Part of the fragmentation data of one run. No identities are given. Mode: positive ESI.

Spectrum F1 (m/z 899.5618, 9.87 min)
| m/z | rel. int. |
|---|---|
| 81.071 | 8 |
| 96.087 | 7 |
| 97.029 | 7 |
| 98.030 | 7 |
| 186.125 | 8 |
| 195.002 | 6 |
| 199.136 | 7 |
| 250.097 | 9 |
| 263.175 | 7 |
| 375.338 | 7 |
| 381.043 | 7 |
| 815.079 | 6 |
| 815.612 | 7 |
| 899.563 | 100 |

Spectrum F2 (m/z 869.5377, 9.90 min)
| m/z | rel. int. |
|---|---|
| 305.151 | 10 |
| 339.286 | 12 |
| 361.280 | 11 |
| 369.102 | 12 |
| 379.277 | 16 |
| 475.235 | 11 |
| 603.534 | 12 |
| 605.297 | 28 |
| 606.290 | 20 |
| 643.523 | 100 |
| 644.529 | 48 |
| 645.522 | 16 |
| 867.507 | 10 |
| 869.549 | 36 |

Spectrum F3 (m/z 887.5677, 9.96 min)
| m/z | rel. int. |
|---|---|
| 109.031 | 2 |
| 138.138 | 2 |
| 146.046 | 2 |
| 208.207 | 2 |
| 283.273 | 2 |
| 299.257 | 3 |
| 332.999 | 2 |
| 388.281 | 3 |
| 524.474 | 2 |
| 571.302 | 2 |
| 617.519 | 3 |
| 618.515 | 3 |
| 822.387 | 2 |
| 887.565 | 100 |

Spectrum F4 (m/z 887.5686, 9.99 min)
| m/z | rel. int. |
|---|---|
| 97.035 | 2 |
| 109.101 | 3 |
| 151.142 | 2 |
| 299.268 | 2 |
| 300.269 | 2 |
| 325.297 | 2 |
| 339.282 | 3 |
| 369.257 | 2 |
| 370.256 | 2 |
| 387.268 | 3 |
| 617.500 | 2 |
| 645.349 | 6 |
| 851.977 | 2 |
| 887.563 | 100 |

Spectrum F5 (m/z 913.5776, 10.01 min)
| m/z | rel. int. |
|---|---|
| 150.139 | 2 |
| 184.888 | 2 |
| 225.220 | 3 |
| 239.964 | 2 |
| 299.258 | 6 |
| 300.270 | 4 |
| 326.269 | 3 |
| 365.137 | 2 |
| 388.292 | 3 |
| 391.277 | 2 |
| 453.087 | 2 |
| 643.530 | 2 |
| 644.525 | 3 |
| 913.581 | 100 |

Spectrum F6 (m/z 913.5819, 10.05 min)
| m/z | rel. int. |
|---|---|
| 81.075 | 4 |
| 85.030 | 3 |
| 123.113 | 6 |
| 137.128 | 3 |
| 229.160 | 3 |
| 252.242 | 3 |
| 337.173 | 3 |
| 370.264 | 5 |
| 387.273 | 6 |
| 388.271 | 3 |
| 476.202 | 3 |
| 562.485 | 4 |
| 817.356 | 3 |
| 913.579 | 100 |

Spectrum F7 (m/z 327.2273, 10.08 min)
| m/z | rel. int. |
|---|---|
| 88.078 | 13 |
| 97.105 | 12 |
| 132.094 | 11 |
| 137.126 | 11 |
| 160.087 | 11 |
| 163.144 | 11 |
| 185.128 | 11 |
| 195.179 | 11 |
| 203.182 | 12 |
| 213.119 | 12 |
| 267.224 | 11 |
| 282.200 | 12 |
| 325.217 | 16 |
| 327.226 | 100 |

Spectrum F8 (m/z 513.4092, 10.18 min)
| m/z | rel. int. |
|---|---|
| 123.078 | 9 |
| 151.093 | 8 |
| 173.134 | 7 |
| 203.151 | 8 |
| 208.882 | 7 |
| 240.997 | 7 |
| 260.864 | 7 |
| 272.977 | 6 |
| 274.253 | 7 |
| 361.243 | 7 |
| 386.417 | 8 |
| 421.192 | 7 |
| 511.203 | 7 |
| 513.414 | 100 |

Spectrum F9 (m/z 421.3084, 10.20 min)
| m/z | rel. int. |
|---|---|
| 133.108 | 4 |
| 149.096 | 3 |
| 155.962 | 4 |
| 167.068 | 4 |
| 179.019 | 3 |
| 203.046 | 4 |
| 231.111 | 4 |
| 309.184 | 4 |
| 310.195 | 6 |
| 365.246 | 41 |
| 366.250 | 11 |
| 374.330 | 4 |
| 379.288 | 4 |
| 421.309 | 100 |

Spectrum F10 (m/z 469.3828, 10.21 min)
| m/z | rel. int. |
|---|---|
| 105.070 | 9 |
| 109.062 | 7 |
| 111.114 | 7 |
| 165.167 | 7 |
| 173.132 | 6 |
| 179.181 | 6 |
| 206.202 | 8 |
| 240.244 | 7 |
| 281.135 | 6 |
| 405.244 | 8 |
| 442.835 | 7 |
| 467.372 | 8 |
| 467.540 | 7 |
| 469.382 | 100 |

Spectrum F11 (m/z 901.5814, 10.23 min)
| m/z | rel. int. |
|---|---|
| 85.032 | 1 |
| 95.087 | 1 |
| 99.056 | 1 |
| 111.115 | 1 |
| 127.036 | 3 |
| 208.211 | 1 |
| 225.215 | 1 |
| 299.315 | 2 |
| 369.264 | 1 |
| 370.263 | 2 |
| 728.842 | 2 |
| 804.299 | 1 |
| 834.873 | 1 |
| 901.583 | 100 |

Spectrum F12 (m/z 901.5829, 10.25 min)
| m/z | rel. int. |
|---|---|
| 109.030 | 1 |
| 109.096 | 1 |
| 127.046 | 1 |
| 137.130 | 1 |
| 145.045 | 2 |
| 164.149 | 1 |
| 225.215 | 2 |
| 243.237 | 1 |
| 370.253 | 1 |
| 371.272 | 2 |
| 388.280 | 2 |
| 480.402 | 2 |
| 645.333 | 2 |
| 901.581 | 100 |

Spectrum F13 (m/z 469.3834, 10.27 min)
| m/z | rel. int. |
|---|---|
| 84.045 | 7 |
| 95.081 | 9 |
| 115.076 | 8 |
| 175.109 | 7 |
| 180.989 | 7 |
| 188.156 | 7 |
| 194.133 | 6 |
| 322.246 | 8 |
| 327.398 | 8 |
| 350.330 | 8 |
| 466.539 | 9 |
| 467.533 | 11 |
| 467.657 | 6 |
| 469.382 | 100 |

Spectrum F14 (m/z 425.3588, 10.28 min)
| m/z | rel. int. |
|---|---|
| 97.103 | 10 |
| 108.089 | 11 |
| 111.024 | 8 |
| 116.975 | 10 |
| 155.068 | 9 |
| 182.896 | 9 |
| 211.144 | 11 |
| 257.218 | 9 |
| 261.221 | 8 |
| 267.103 | 9 |
| 307.207 | 9 |
| 406.341 | 9 |
| 423.281 | 8 |
| 425.359 | 100 |

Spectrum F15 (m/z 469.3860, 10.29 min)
| m/z | rel. int. |
|---|---|
| 163.117 | 6 |
| 165.088 | 6 |
| 175.144 | 6 |
| 181.126 | 6 |
| 209.121 | 6 |
| 211.138 | 6 |
| 224.112 | 7 |
| 229.197 | 6 |
| 336.185 | 7 |
| 407.388 | 8 |
| 423.038 | 7 |
| 426.130 | 9 |
| 434.381 | 7 |
| 469.384 | 100 |

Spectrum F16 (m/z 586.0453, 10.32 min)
| m/z | rel. int. |
|---|---|
| 133.090 | 12 |
| 213.920 | 14 |
| 233.150 | 13 |
| 288.928 | 12 |
| 289.946 | 12 |
| 349.958 | 15 |
| 393.965 | 13 |
| 411.983 | 15 |
| 455.988 | 21 |
| 471.322 | 12 |
| 479.478 | 12 |
| 558.012 | 100 |
| 559.017 | 15 |
| 586.037 | 41 |

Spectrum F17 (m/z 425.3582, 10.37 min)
| m/z | rel. int. |
|---|---|
| 114.086 | 8 |
| 137.063 | 9 |
| 139.072 | 12 |
| 155.066 | 9 |
| 164.078 | 9 |
| 170.991 | 9 |
| 207.117 | 8 |
| 239.137 | 10 |
| 241.154 | 9 |
| 256.265 | 9 |
| 263.272 | 9 |
| 291.227 | 9 |
| 309.361 | 9 |
| 425.356 | 100 |

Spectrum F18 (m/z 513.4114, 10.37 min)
| m/z | rel. int. |
|---|---|
| 147.120 | 11 |
| 167.102 | 10 |
| 180.864 | 10 |
| 181.952 | 11 |
| 195.162 | 11 |
| 203.111 | 12 |
| 299.188 | 10 |
| 313.194 | 11 |
| 317.075 | 10 |
| 327.301 | 10 |
| 339.209 | 10 |
| 464.768 | 9 |
| 469.316 | 9 |
| 513.410 | 100 |

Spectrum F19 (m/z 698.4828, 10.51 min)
| m/z | rel. int. |
|---|---|
| 89.062 | 14 |
| 115.113 | 14 |
| 119.088 | 12 |
| 123.920 | 13 |
| 174.156 | 11 |
| 243.208 | 14 |
| 247.111 | 13 |
| 355.287 | 18 |
| 356.292 | 18 |
| 444.296 | 12 |
| 631.181 | 12 |
| 677.627 | 20 |
| 682.632 | 12 |
| 698.484 | 100 |

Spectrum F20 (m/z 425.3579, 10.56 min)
| m/z | rel. int. |
|---|---|
| 83.086 | 11 |
| 100.074 | 10 |
| 119.082 | 12 |
| 167.014 | 11 |
| 171.124 | 12 |
| 179.029 | 10 |
| 193.052 | 11 |
| 227.050 | 12 |
| 233.189 | 11 |
| 237.115 | 11 |
| 265.223 | 10 |
| 269.184 | 11 |
| 335.701 | 13 |
| 425.357 | 100 |

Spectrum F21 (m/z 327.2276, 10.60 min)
| m/z | rel. int. |
|---|---|
| 100.070 | 9 |
| 116.977 | 9 |
| 121.097 | 9 |
| 203.123 | 12 |
| 228.885 | 8 |
| 230.870 | 15 |
| 232.170 | 9 |
| 233.107 | 10 |
| 235.889 | 8 |
| 238.912 | 9 |
| 262.083 | 9 |
| 283.079 | 10 |
| 325.212 | 32 |
| 327.227 | 100 |

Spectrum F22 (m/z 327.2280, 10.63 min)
| m/z | rel. int. |
|---|---|
| 88.074 | 7 |
| 115.967 | 11 |
| 121.963 | 6 |
| 149.023 | 10 |
| 192.872 | 7 |
| 207.077 | 7 |
| 215.890 | 16 |
| 225.113 | 7 |
| 238.883 | 7 |
| 243.893 | 7 |
| 265.900 | 7 |
| 286.306 | 7 |
| 325.212 | 8 |
| 327.229 | 100 |

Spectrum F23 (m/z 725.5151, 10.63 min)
| m/z | rel. int. |
|---|---|
| 97.030 | 3 |
| 115.042 | 2 |
| 119.084 | 5 |
| 120.968 | 3 |
| 164.004 | 4 |
| 185.045 | 3 |
| 299.258 | 8 |
| 299.360 | 2 |
| 300.262 | 3 |
| 483.291 | 25 |
| 484.294 | 9 |
| 543.369 | 2 |
| 722.457 | 3 |
| 725.514 | 100 |

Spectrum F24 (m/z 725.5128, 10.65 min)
| m/z | rel. int. |
|---|---|
| 82.080 | 2 |
| 85.109 | 2 |
| 95.083 | 3 |
| 103.040 | 2 |
| 299.252 | 3 |
| 300.262 | 2 |
| 301.263 | 2 |
| 461.301 | 3 |
| 483.289 | 30 |
| 484.292 | 7 |
| 525.477 | 2 |
| 685.427 | 3 |
| 686.421 | 2 |
| 725.513 | 100 |

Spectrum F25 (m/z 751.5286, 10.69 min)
| m/z | rel. int. |
|---|---|
| 84.045 | 9 |
| 97.041 | 9 |
| 99.046 | 10 |
| 124.124 | 8 |
| 164.012 | 9 |
| 175.136 | 8 |
| 195.003 | 10 |
| 247.208 | 8 |
| 483.291 | 15 |
| 484.300 | 9 |
| 509.309 | 22 |
| 658.400 | 9 |
| 749.508 | 9 |
| 751.529 | 100 |

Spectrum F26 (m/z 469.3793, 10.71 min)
| m/z | rel. int. |
|---|---|
| 101.060 | 9 |
| 114.095 | 8 |
| 139.978 | 8 |
| 143.085 | 9 |
| 148.980 | 8 |
| 169.050 | 9 |
| 184.909 | 8 |
| 185.014 | 8 |
| 191.016 | 9 |
| 257.920 | 9 |
| 287.174 | 12 |
| 305.227 | 8 |
| 422.249 | 8 |
| 469.384 | 100 |

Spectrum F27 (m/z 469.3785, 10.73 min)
| m/z | rel. int. |
|---|---|
| 104.968 | 6 |
| 141.000 | 6 |
| 153.106 | 7 |
| 180.987 | 7 |
| 183.044 | 7 |
| 243.078 | 7 |
| 247.083 | 6 |
| 287.170 | 21 |
| 327.227 | 6 |
| 342.170 | 7 |
| 352.745 | 7 |
| 377.274 | 7 |
| 467.357 | 8 |
| 469.383 | 100 |

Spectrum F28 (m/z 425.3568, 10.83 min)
| m/z | rel. int. |
|---|---|
| 90.978 | 13 |
| 102.968 | 13 |
| 152.077 | 13 |
| 155.012 | 18 |
| 170.995 | 14 |
| 172.988 | 14 |
| 174.992 | 24 |
| 187.020 | 14 |
| 189.006 | 16 |
| 195.065 | 14 |
| 211.083 | 13 |
| 229.053 | 13 |
| 295.182 | 14 |
| 425.354 | 100 |

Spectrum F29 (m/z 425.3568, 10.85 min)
| m/z | rel. int. |
|---|---|
| 155.013 | 13 |
| 170.994 | 20 |
| 173.015 | 15 |
| 178.999 | 12 |
| 184.987 | 20 |
| 185.010 | 23 |
| 213.041 | 11 |
| 215.039 | 12 |
| 239.063 | 15 |
| 261.093 | 12 |
| 321.077 | 12 |
| 343.192 | 12 |
| 359.237 | 13 |
| 425.359 | 100 |

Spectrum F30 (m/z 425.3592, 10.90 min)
| m/z | rel. int. |
|---|---|
| 116.986 | 17 |
| 118.983 | 18 |
| 152.994 | 19 |
| 154.989 | 18 |
| 158.997 | 19 |
| 167.037 | 18 |
| 173.018 | 19 |
| 174.989 | 22 |
| 181.050 | 16 |
| 184.981 | 27 |
| 185.013 | 19 |
| 189.003 | 30 |
| 198.997 | 17 |
| 425.362 | 100 |

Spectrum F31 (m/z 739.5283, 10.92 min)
| m/z | rel. int. |
|---|---|
| 81.067 | 3 |
| 83.055 | 3 |
| 91.054 | 3 |
| 95.085 | 4 |
| 97.103 | 4 |
| 225.218 | 3 |
| 313.274 | 3 |
| 469.273 | 4 |
| 475.322 | 4 |
| 483.289 | 14 |
| 484.293 | 6 |
| 497.309 | 8 |
| 549.476 | 3 |
| 739.528 | 100 |

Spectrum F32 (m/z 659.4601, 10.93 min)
| m/z | rel. int. |
|---|---|
| 118.963 | 5 |
| 119.052 | 5 |
| 208.105 | 6 |
| 217.898 | 6 |
| 263.856 | 5 |
| 294.216 | 5 |
| 321.187 | 6 |
| 337.126 | 6 |
| 359.191 | 6 |
| 381.385 | 6 |
| 419.252 | 7 |
| 537.482 | 5 |
| 559.482 | 5 |
| 659.462 | 100 |

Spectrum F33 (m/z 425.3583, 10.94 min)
| m/z | rel. int. |
|---|---|
| 116.982 | 18 |
| 158.995 | 27 |
| 167.039 | 18 |
| 170.996 | 22 |
| 172.999 | 21 |
| 174.991 | 52 |
| 176.988 | 31 |
| 181.053 | 26 |
| 185.011 | 27 |
| 189.005 | 25 |
| 191.000 | 28 |
| 201.023 | 30 |
| 257.102 | 24 |
| 425.360 | 100 |

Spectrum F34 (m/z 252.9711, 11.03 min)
| m/z | rel. int. |
|---|---|
| 99.040 | 11 |
| 115.962 | 100 |
| 116.968 | 10 |
| 117.959 | 43 |
| 119.955 | 18 |
| 122.099 | 9 |
| 122.975 | 10 |
| 125.959 | 21 |
| 126.965 | 10 |
| 129.077 | 11 |
| 144.052 | 9 |
| 157.106 | 10 |
| 176.065 | 10 |
| 177.140 | 10 |

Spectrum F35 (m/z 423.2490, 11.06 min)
| m/z | rel. int. |
|---|---|
| 143.001 | 29 |
| 158.993 | 47 |
| 162.015 | 34 |
| 173.009 | 58 |
| 174.990 | 52 |
| 181.051 | 32 |
| 184.983 | 31 |
| 185.012 | 48 |
| 189.005 | 100 |
| 199.028 | 35 |
| 221.048 | 31 |
| 221.075 | 41 |
| 243.069 | 30 |
| 341.192 | 66 |

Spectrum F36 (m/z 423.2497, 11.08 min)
| m/z | rel. int. |
|---|---|
| 153.019 | 52 |
| 158.996 | 57 |
| 160.992 | 52 |
| 167.037 | 52 |
| 170.994 | 79 |
| 173.011 | 59 |
| 173.989 | 51 |
| 181.051 | 49 |
| 183.043 | 51 |
| 187.006 | 76 |
| 189.004 | 100 |
| 191.005 | 53 |
| 339.193 | 51 |
| 359.207 | 51 |

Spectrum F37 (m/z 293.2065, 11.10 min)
| m/z | rel. int. |
|---|---|
| 104.944 | 6 |
| 115.964 | 100 |
| 116.967 | 9 |
| 117.960 | 54 |
| 119.954 | 8 |
| 121.963 | 10 |
| 133.972 | 9 |
| 147.117 | 6 |
| 154.044 | 7 |
| 196.163 | 7 |
| 208.859 | 6 |
| 211.947 | 17 |
| 213.940 | 6 |
| 229.956 | 18 |

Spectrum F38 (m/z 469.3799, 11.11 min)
| m/z | rel. int. |
|---|---|
| 123.047 | 7 |
| 145.010 | 7 |
| 145.027 | 8 |
| 148.052 | 8 |
| 156.989 | 7 |
| 185.013 | 13 |
| 198.909 | 7 |
| 200.996 | 8 |
| 209.040 | 7 |
| 273.118 | 8 |
| 301.131 | 7 |
| 317.110 | 7 |
| 452.225 | 10 |
| 469.384 | 100 |

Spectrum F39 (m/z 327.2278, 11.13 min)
| m/z | rel. int. |
|---|---|
| 95.088 | 17 |
| 115.965 | 14 |
| 192.874 | 16 |
| 194.872 | 21 |
| 202.868 | 13 |
| 210.881 | 15 |
| 215.886 | 26 |
| 217.886 | 17 |
| 233.897 | 30 |
| 243.883 | 16 |
| 251.910 | 14 |
| 261.894 | 13 |
| 325.214 | 17 |
| 327.227 | 100 |

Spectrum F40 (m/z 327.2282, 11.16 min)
| m/z | rel. int. |
|---|---|
| 100.958 | 13 |
| 115.963 | 12 |
| 192.873 | 19 |
| 215.888 | 42 |
| 220.867 | 22 |
| 222.865 | 15 |
| 233.901 | 31 |
| 234.897 | 11 |
| 235.897 | 15 |
| 238.881 | 25 |
| 243.888 | 28 |
| 261.895 | 23 |
| 325.206 | 19 |
| 327.228 | 100 |

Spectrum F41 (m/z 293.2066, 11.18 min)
| m/z | rel. int. |
|---|---|
| 115.963 | 100 |
| 116.972 | 9 |
| 117.959 | 76 |
| 119.953 | 14 |
| 133.847 | 9 |
| 133.977 | 43 |
| 135.967 | 9 |
| 163.114 | 10 |
| 185.136 | 9 |
| 195.971 | 9 |
| 211.944 | 21 |
| 229.953 | 23 |
| 247.965 | 12 |
| 267.140 | 8 |

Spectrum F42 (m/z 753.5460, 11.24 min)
| m/z | rel. int. |
|---|---|
| 91.045 | 2 |
| 185.042 | 1 |
| 203.051 | 2 |
| 243.078 | 2 |
| 299.256 | 3 |
| 300.261 | 2 |
| 327.285 | 3 |
| 483.291 | 21 |
| 484.292 | 7 |
| 485.300 | 2 |
| 489.337 | 2 |
| 511.319 | 10 |
| 512.326 | 4 |
| 753.545 | 100 |

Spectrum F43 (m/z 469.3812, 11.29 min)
| m/z | rel. int. |
|---|---|
| 169.018 | 9 |
| 172.984 | 13 |
| 174.978 | 15 |
| 176.992 | 15 |
| 185.008 | 20 |
| 186.983 | 15 |
| 189.005 | 15 |
| 201.020 | 9 |
| 237.124 | 10 |
| 295.069 | 9 |
| 326.079 | 10 |
| 337.153 | 12 |
| 342.162 | 9 |
| 469.384 | 100 |

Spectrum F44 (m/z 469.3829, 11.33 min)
| m/z | rel. int. |
|---|---|
| 103.077 | 7 |
| 116.990 | 10 |
| 154.032 | 8 |
| 162.977 | 8 |
| 164.993 | 7 |
| 177.029 | 8 |
| 196.082 | 9 |
| 199.029 | 7 |
| 201.037 | 7 |
| 227.058 | 10 |
| 239.158 | 9 |
| 245.084 | 8 |
| 339.178 | 8 |
| 469.381 | 100 |

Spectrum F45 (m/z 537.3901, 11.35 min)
| m/z | rel. int. |
|---|---|
| 145.068 | 4 |
| 158.963 | 5 |
| 198.986 | 4 |
| 250.915 | 4 |
| 280.869 | 4 |
| 312.290 | 4 |
| 323.131 | 4 |
| 324.992 | 4 |
| 325.219 | 5 |
| 369.202 | 4 |
| 370.122 | 4 |
| 535.316 | 20 |
| 535.414 | 4 |
| 537.391 | 100 |

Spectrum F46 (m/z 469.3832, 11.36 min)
| m/z | rel. int. |
|---|---|
| 100.962 | 13 |
| 116.988 | 11 |
| 139.036 | 12 |
| 140.072 | 11 |
| 171.021 | 12 |
| 174.983 | 21 |
| 183.027 | 11 |
| 183.113 | 12 |
| 188.998 | 13 |
| 253.083 | 11 |
| 339.171 | 16 |
| 357.689 | 11 |
| 388.036 | 11 |
| 469.384 | 100 |

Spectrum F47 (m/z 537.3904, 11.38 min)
| m/z | rel. int. |
|---|---|
| 143.002 | 8 |
| 146.943 | 5 |
| 198.223 | 5 |
| 240.164 | 5 |
| 263.268 | 5 |
| 269.053 | 5 |
| 275.109 | 5 |
| 280.992 | 5 |
| 286.783 | 5 |
| 327.099 | 5 |
| 368.102 | 6 |
| 489.299 | 6 |
| 535.324 | 19 |
| 537.391 | 100 |

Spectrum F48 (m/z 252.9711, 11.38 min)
| m/z | rel. int. |
|---|---|
| 102.949 | 14 |
| 115.963 | 100 |
| 116.967 | 14 |
| 117.916 | 13 |
| 117.959 | 95 |
| 119.955 | 49 |
| 120.075 | 12 |
| 121.104 | 12 |
| 126.966 | 14 |
| 135.974 | 13 |
| 167.037 | 12 |
| 186.016 | 20 |
| 204.061 | 13 |
| 213.240 | 14 |

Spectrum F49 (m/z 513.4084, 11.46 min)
| m/z | rel. int. |
|---|---|
| 93.070 | 9 |
| 99.115 | 8 |
| 101.072 | 8 |
| 115.964 | 8 |
| 181.951 | 7 |
| 250.078 | 8 |
| 283.265 | 12 |
| 313.218 | 7 |
| 327.211 | 11 |
| 333.286 | 7 |
| 347.244 | 8 |
| 443.130 | 8 |
| 511.369 | 11 |
| 513.409 | 100 |

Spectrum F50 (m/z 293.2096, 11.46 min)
| m/z | rel. int. |
|---|---|
| 115.962 | 74 |
| 117.960 | 100 |
| 118.964 | 14 |
| 119.952 | 10 |
| 120.950 | 10 |
| 127.967 | 11 |
| 133.976 | 19 |
| 185.959 | 12 |
| 211.948 | 13 |
| 213.937 | 16 |
| 214.164 | 9 |
| 229.951 | 10 |
| 231.961 | 10 |
| 247.963 | 15 |

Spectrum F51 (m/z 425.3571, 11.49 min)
| m/z | rel. int. |
|---|---|
| 145.013 | 23 |
| 167.033 | 18 |
| 173.004 | 19 |
| 174.016 | 17 |
| 174.990 | 36 |
| 177.007 | 27 |
| 183.064 | 23 |
| 185.010 | 20 |
| 186.981 | 17 |
| 189.006 | 20 |
| 191.001 | 17 |
| 213.019 | 18 |
| 341.182 | 18 |
| 425.357 | 100 |

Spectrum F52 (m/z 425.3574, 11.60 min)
| m/z | rel. int. |
|---|---|
| 132.997 | 24 |
| 140.005 | 21 |
| 158.996 | 23 |
| 167.009 | 15 |
| 174.987 | 31 |
| 176.983 | 36 |
| 177.007 | 26 |
| 184.986 | 20 |
| 186.977 | 18 |
| 189.007 | 22 |
| 190.996 | 24 |
| 199.024 | 22 |
| 201.020 | 20 |
| 425.360 | 100 |

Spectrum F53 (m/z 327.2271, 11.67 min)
| m/z | rel. int. |
|---|---|
| 115.964 | 17 |
| 116.968 | 13 |
| 204.867 | 10 |
| 210.886 | 15 |
| 215.888 | 16 |
| 220.868 | 11 |
| 222.864 | 12 |
| 230.867 | 19 |
| 233.899 | 11 |
| 235.899 | 14 |
| 243.883 | 14 |
| 261.891 | 12 |
| 325.209 | 11 |
| 327.229 | 100 |

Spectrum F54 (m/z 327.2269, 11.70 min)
| m/z | rel. int. |
|---|---|
| 115.962 | 14 |
| 117.959 | 11 |
| 210.886 | 12 |
| 212.880 | 13 |
| 215.889 | 21 |
| 217.887 | 11 |
| 230.876 | 11 |
| 233.897 | 29 |
| 243.882 | 11 |
| 244.880 | 11 |
| 251.912 | 13 |
| 253.902 | 11 |
| 325.209 | 10 |
| 327.227 | 100 |

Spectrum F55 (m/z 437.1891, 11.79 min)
| m/z | rel. int. |
|---|---|
| 90.978 | 15 |
| 116.970 | 25 |
| 158.997 | 38 |
| 173.003 | 19 |
| 181.046 | 17 |
| 185.013 | 25 |
| 189.020 | 22 |
| 195.034 | 14 |
| 285.099 | 16 |
| 327.223 | 16 |
| 373.134 | 15 |
| 373.163 | 14 |
| 375.211 | 15 |
| 437.193 | 100 |

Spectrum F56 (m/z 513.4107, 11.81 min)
| m/z | rel. int. |
|---|---|
| 109.105 | 9 |
| 127.151 | 11 |
| 139.999 | 9 |
| 190.997 | 9 |
| 203.111 | 10 |
| 225.035 | 9 |
| 233.073 | 9 |
| 256.257 | 19 |
| 274.268 | 13 |
| 283.258 | 25 |
| 316.148 | 10 |
| 339.183 | 10 |
| 357.196 | 10 |
| 513.410 | 100 |

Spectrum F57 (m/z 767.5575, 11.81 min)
| m/z | rel. int. |
|---|---|
| 79.056 | 14 |
| 179.018 | 11 |
| 198.979 | 11 |
| 299.232 | 12 |
| 299.256 | 14 |
| 314.235 | 12 |
| 390.263 | 12 |
| 437.199 | 17 |
| 544.170 | 13 |
| 567.748 | 13 |
| 599.258 | 12 |
| 605.659 | 12 |
| 689.978 | 13 |
| 767.558 | 100 |

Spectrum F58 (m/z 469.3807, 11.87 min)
| m/z | rel. int. |
|---|---|
| 164.980 | 8 |
| 182.874 | 8 |
| 183.031 | 9 |
| 184.989 | 9 |
| 189.010 | 8 |
| 203.018 | 12 |
| 208.018 | 9 |
| 225.047 | 8 |
| 337.164 | 8 |
| 339.184 | 12 |
| 400.261 | 9 |
| 406.761 | 11 |
| 467.377 | 8 |
| 469.382 | 100 |

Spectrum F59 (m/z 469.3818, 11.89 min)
| m/z | rel. int. |
|---|---|
| 141.069 | 8 |
| 157.008 | 8 |
| 169.013 | 8 |
| 195.072 | 9 |
| 197.057 | 11 |
| 199.026 | 9 |
| 203.015 | 8 |
| 205.006 | 8 |
| 301.126 | 8 |
| 333.119 | 10 |
| 341.171 | 12 |
| 421.255 | 10 |
| 466.525 | 11 |
| 469.378 | 100 |

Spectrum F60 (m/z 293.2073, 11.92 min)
| m/z | rel. int. |
|---|---|
| 81.073 | 13 |
| 111.095 | 13 |
| 115.963 | 100 |
| 117.960 | 75 |
| 119.957 | 35 |
| 133.976 | 19 |
| 143.085 | 11 |
| 145.032 | 11 |
| 158.962 | 12 |
| 163.084 | 12 |
| 211.943 | 19 |
| 229.956 | 34 |
| 231.945 | 11 |
| 278.174 | 12 |

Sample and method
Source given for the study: environmental samples
MS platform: maXis
Preparation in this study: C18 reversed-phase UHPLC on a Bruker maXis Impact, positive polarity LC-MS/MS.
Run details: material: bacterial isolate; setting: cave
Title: Cave Bacteria Metabolic Profiling
MassIVE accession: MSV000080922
